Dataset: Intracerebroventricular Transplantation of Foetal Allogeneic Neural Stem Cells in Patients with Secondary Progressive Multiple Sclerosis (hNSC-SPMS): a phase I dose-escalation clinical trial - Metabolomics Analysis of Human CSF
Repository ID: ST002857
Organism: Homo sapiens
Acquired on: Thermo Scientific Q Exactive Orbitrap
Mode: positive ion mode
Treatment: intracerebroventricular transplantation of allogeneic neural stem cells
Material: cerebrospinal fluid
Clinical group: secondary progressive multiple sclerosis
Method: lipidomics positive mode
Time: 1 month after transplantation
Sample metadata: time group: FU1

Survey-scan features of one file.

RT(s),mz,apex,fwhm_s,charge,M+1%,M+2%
141,523.068,1.6e5,5,-,-,-
141,948.236,1.6e5,5,1,88,-
141,433.047,1.5e5,7,-,-,-
141,947.235,1.4e5,6,-,-,-
141,475.185,1.4e5,6,-,-,-
141,695.095,1.4e5,11,-,-,-
141,655.103,1.3e5,7,-,-,-
141,696.097,1.3e5,11,-,-,-
141,419.085,1.2e5,6,-,-,-
141,491.125,1.1e5,6,-,-,-
141,433.065,1.1e5,11,-,-,-
141,627.161,1.1e5,7,-,-,-
141,361.007,9.9e4,11,-,-,-
141,583.081,8.1e4,9,-,-,-
141,585.114,6.8e4,6,-,-,-
141,342.998,3.8e4,9,-,-,-
141,449.079,3.6e4,7,-,-,-
141,416.215,3.3e4,24,-,-,-
142,415.341,9.1e4,6,-,-,-
142,392.108,8.8e4,11,-,-,-
142,628.645,4.0e4,10,-,-,-
144,655.132,2.5e5,6,1,45,39
144,782.190,1.3e5,5,-,-,-
144,281.043,1.2e5,14,-,-,-
144,627.756,1.2e5,9,-,-,-
144,226.064,5.7e4,6,-,-,-
144,610.183,5.0e4,10,-,-,-
144,221.085,3.6e4,11,-,-,-
145,302.058,3.7e4,6,-,-,-
145,251.201,3.0e4,49,-,-,-
147,779.212,1.1e5,5,-,-,-
149,310.310,1.5e5,9,1,30,-
149,381.298,7.7e4,8,-,-,-
149,341.305,4.6e4,10,-,-,-
149,619.097,4.6e4,5,-,-,-
149,526.432,2.9e4,95,-,-,-
149,297.243,2.3e4,47,-,-,-
150,716.229,2.5e5,6,1,60,-
150,596.223,1.7e5,6,1,46,30
150,447.347,1.3e5,8,1,37,-
150,589.121,1.1e5,8,-,-,-
150,329.007,4.5e4,27,-,-,-
150,583.206,4.4e4,8,-,-,-
150,598.114,4.3e4,10,-,-,-
150,412.094,3.9e4,27,-,-,-
150,584.206,3.0e4,6,-,-,-
150,438.379,3.0e4,40,-,-,-
151,507.066,1.4e5,6,1,47,-
151,507.157,1.1e5,8,1,37,-
151,581.103,9.1e4,9,-,-,-
151,579.196,9.1e4,6,1,44,-
151,506.106,7.3e4,6,-,-,-
151,639.162,4.6e4,8,-,-,-
151,336.326,4.5e4,16,-,-,-
151,563.165,3.6e4,8,-,-,-
152,613.147,2.7e5,5,-,-,-
152,475.004,2.6e5,8,1,41,31
152,429.240,1.8e5,9,1,32,-
152,491.035,1.2e5,6,1,42,-
152,651.101,1.1e5,5,-,-,-
152,436.342,9.8e4,9,-,-,-
152,526.095,9.0e4,6,-,-,-
152,695.138,6.0e4,8,-,-,-
152,803.542,5.7e4,9,-,-,-
152,492.405,5.4e4,6,-,-,-
152,840.156,4.9e4,8,1,68,54
152,495.270,4.9e4,10,-,-,-
152,464.373,3.7e4,10,-,-,-
152,190.050,3.6e4,8,-,-,-
152,337.075,3.3e4,23,-,-,-
152,454.293,3.1e4,6,-,-,-
152,912.196,2.9e4,8,-,-,-
154,685.186,2.5e5,8,-,-,-
154,686.186,1.9e5,6,1,71,-
154,730.245,1.8e5,8,1,59,44
154,651.144,7.9e4,6,-,-,-
154,261.148,7.8e4,8,-,-,-
154,727.141,5.8e4,5,-,-,-
154,673.113,3.2e4,6,-,-,-
154,389.015,2.9e4,42,-,-,-
155,695.095,6.8e4,5,-,-,-
155,259.190,5.9e4,8,-,-,-
156,521.118,6.3e4,8,-,-,-
156,262.982,4.3e4,52,-,-,-
156,852.225,3.4e4,8,-,-,-
156,854.228,2.6e4,8,-,-,-
156,894.255,2.4e4,8,-,-,-
158,508.190,4.1e4,13,-,-,-
158,344.985,2.6e4,22,-,-,-
158,167.049,2.5e4,47,-,-,-
159,688.160,2.0e5,9,1,63,-
159,312.326,5.9e4,8,-,-,-
159,273.167,2.2e4,44,-,-,-
159,404.993,2.0e4,36,-,-,-
160,360.324,2.1e5,8,1,22,-
160,669.155,1.2e5,8,1,54,53
160,321.315,8.7e4,9,-,-,-
160,595.157,8.1e4,10,1,47,-
160,647.166,6.5e4,5,-,-,-
160,368.425,4.0e4,17,-,-,-
160,728.142,1.7e4,7,-,-,-
160,355.286,1.6e4,14,-,-,-
162,781.189,1.1e5,9,1,76,40
162,632.193,1.0e5,31,1,32,-
162,780.190,6.8e4,9,-,-,-
162,741.195,4.1e4,7,-,-,-
162,441.297,2.5e4,9,-,-,-
162,261.131,2.1e4,53,-,-,-
163,419.316,1.1e5,13,1,29,-
164,154.098,1.7e4,36,-,-,-
164,155.118,1.5e4,14,-,-,-
164,128.107,1.5e4,14,-,-,-
165,760.585,3.9e4,5,-,-,-
165,614.165,2.3e4,27,-,-,-
165,171.113,1.9e4,50,-,-,-
165,250.178,1.8e4,21,-,-,-
165,133.142,1.6e4,26,-,-,-
165,519.344,1.5e4,29,-,-,-
165,271.049,1.5e4,16,-,-,-
167,366.373,8.8e4,14,1,33,-
167,473.265,5.1e4,57,-,-,-
167,745.154,4.1e4,12,-,-,-
167,746.153,3.6e4,10,-,-,-
167,803.207,3.6e4,7,1,62,-
167,433.332,3.5e4,8,-,-,-
167,747.153,3.5e4,10,-,-,-
167,767.136,2.5e4,10,1,67,-
167,468.390,1.9e4,40,-,-,-
168,757.256,9.6e4,7,1,57,44
168,840.157,2.1e4,7,-,-,-
169,716.229,1.8e5,7,1,63,48
169,891.278,1.5e5,5,1,69,64
169,850.251,1.3e5,7,1,72,64
171,447.347,1.7e5,9,1,28,-
171,912.197,4.3e4,10,1,82,64
171,953.224,3.6e4,7,1,81,72
171,340.358,3.4e4,7,-,-,-
171,512.416,1.5e4,17,-,-,-
171,171.138,1.5e4,27,-,-,-
171,452.395,1.5e4,8,-,-,-
172,505.400,3.9e4,9,-,-,-
172,469.329,2.7e4,8,-,-,-
172,598.200,1.9e4,16,-,-,-
172,184.133,1.3e4,14,-,-,-
172,170.165,1.3e4,12,-,-,-
173,685.185,3.2e4,9,-,-,-
173,425.363,1.8e4,8,-,-,-
173,474.268,1.5e4,30,-,-,-
175,244.103,3.1e4,52,-,-,-
175,563.075,2.4e4,5,-,-,-
175,186.086,1.8e4,22,-,-,-
176,721.507,2.0e5,8,-,-,-
176,750.559,6.7e4,7,1,43,-
176,707.169,2.7e4,7,-,-,-
176,655.195,2.3e4,8,-,-,-
176,764.574,2.3e4,5,-,-,-
177,325.023,3.4e4,56,-,-,-
178,142.035,6.5e4,55,-,-,-
178,183.012,2.5e4,39,-,-,-
178,162.067,2.4e4,48,-,-,-
178,153.102,1.7e4,30,-,-,-
178,266.172,1.5e4,10,-,-,-
180,218.107,5.2e4,51,-,-,-
180,394.347,3.7e4,10,-,-,-
180,852.229,2.3e4,5,-,-,-
180,166.052,2.3e4,44,-,-,-
180,341.002,1.9e4,35,-,-,-
180,202.056,1.4e4,26,-,-,-
180,148.133,1.2e4,9,-,-,-
181,345.125,2.3e5,39,1,32,27
181,326.094,9.0e4,35,1,32,28
181,303.114,3.8e4,33,-,-,-
181,304.079,3.4e4,39,-,-,-
181,222.124,3.2e4,55,-,-,-
181,285.067,2.7e4,39,-,-,-
181,161.041,2.7e4,48,-,-,-
181,198.989,2.6e4,48,-,-,-
181,140.986,2.2e4,51,-,-,-
181,319.092,2.0e4,33,-,-,-
181,226.109,1.6e4,8,-,-,-
181,377.080,1.6e4,26,-,-,-
181,261.031,1.5e4,27,-,-,-
181,187.083,1.4e4,12,-,-,-
181,265.175,1.3e4,17,-,-,-
181,475.094,1.3e4,9,-,-,-
182,367.070,5.3e4,47,1,32,-
182,263.134,5.1e4,64,-,-,-
182,221.087,4.1e4,55,-,-,-
182,158.049,3.6e4,44,-,-,-
182,258.998,3.1e4,42,-,-,-
182,216.091,2.8e4,50,-,-,-
182,200.997,2.7e4,60,-,-,-
182,203.077,2.2e4,46,-,-,-
182,260.081,2.1e4,39,-,-,-
182,206.028,1.9e4,35,-,-,-
182,344.104,1.4e4,13,-,-,-
182,361.042,1.3e4,8,-,-,-
184,760.586,7.0e4,7,-,-,-
184,322.990,3.6e4,56,-,-,-
184,229.019,1.4e4,14,-,-,-
